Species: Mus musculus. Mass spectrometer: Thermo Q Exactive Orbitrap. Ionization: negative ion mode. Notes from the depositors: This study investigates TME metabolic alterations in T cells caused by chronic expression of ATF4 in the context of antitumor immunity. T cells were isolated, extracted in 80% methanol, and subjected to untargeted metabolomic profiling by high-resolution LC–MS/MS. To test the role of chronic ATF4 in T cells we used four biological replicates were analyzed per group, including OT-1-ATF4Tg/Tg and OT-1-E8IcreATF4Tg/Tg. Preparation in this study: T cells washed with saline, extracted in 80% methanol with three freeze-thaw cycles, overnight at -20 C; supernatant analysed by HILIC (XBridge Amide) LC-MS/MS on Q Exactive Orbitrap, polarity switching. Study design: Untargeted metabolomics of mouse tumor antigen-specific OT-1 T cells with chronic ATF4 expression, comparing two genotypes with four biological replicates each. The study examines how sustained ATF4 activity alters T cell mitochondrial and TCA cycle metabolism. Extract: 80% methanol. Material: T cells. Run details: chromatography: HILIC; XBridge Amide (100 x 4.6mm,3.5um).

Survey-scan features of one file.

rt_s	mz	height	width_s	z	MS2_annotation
888	74.0248	6.7e5	22	-
889	88.0407	9.7e5	12	-	C3H6NO2-
889	116.0354	6.9e5	55	-
889	114.0560	6.0e5	293	-	C5H8NO2-
891	89.0247	4.2e7	7	-
891	60.0170	1.8e6	17	-
891	75.0089	8.9e5	59	-
893	121.0295	1.3e6	36	-
898	89.0246	4.2e7	29	-
905	96.9696	1.1e6	29	-
907	90.0279	1.4e6	9	-
914	60.0170	1.8e6	17	-
917	121.0295	1.3e6	28	-
919	89.0246	4.3e7	29	1
919	122.0247	1.4e6	22	-	C6H4NO2-
919	87.0090	7.1e5	26	-
919	92.0346	6.0e5	102	-
919	102.0195	5.8e5	42	-
922	117.0193	6.5e5	69	-	C4H5O4-
926	60.0170	1.8e6	21	1
927	121.0295	1.2e6	7	-
927	96.9695	1.1e6	10	-
931	87.0090	6.8e5	17	-
933	96.9695	1.1e6	9	-
934	141.0169	5.4e6	12	-
936	119.0349	5.6e6	23	-
938	92.0345	5.4e5	19	-
940	89.0247	4.0e7	9	1
945	87.0090	7.4e5	10	-
947	130.0873	3.4e7	19	-
948	89.0246	4.4e7	16	1
948	74.0248	7.4e5	45	-
948	116.0353	6.5e5	40	1
950	87.0090	7.1e5	22	-
952	75.0089	9.0e5	29	1
953	92.0346	5.8e5	69	-
955	129.0558	4.7e6	209	-
955	122.0247	1.5e6	67	-	C6H4NO2-
957	141.0169	4.8e6	292	-
957	116.0353	6.2e5	9	-
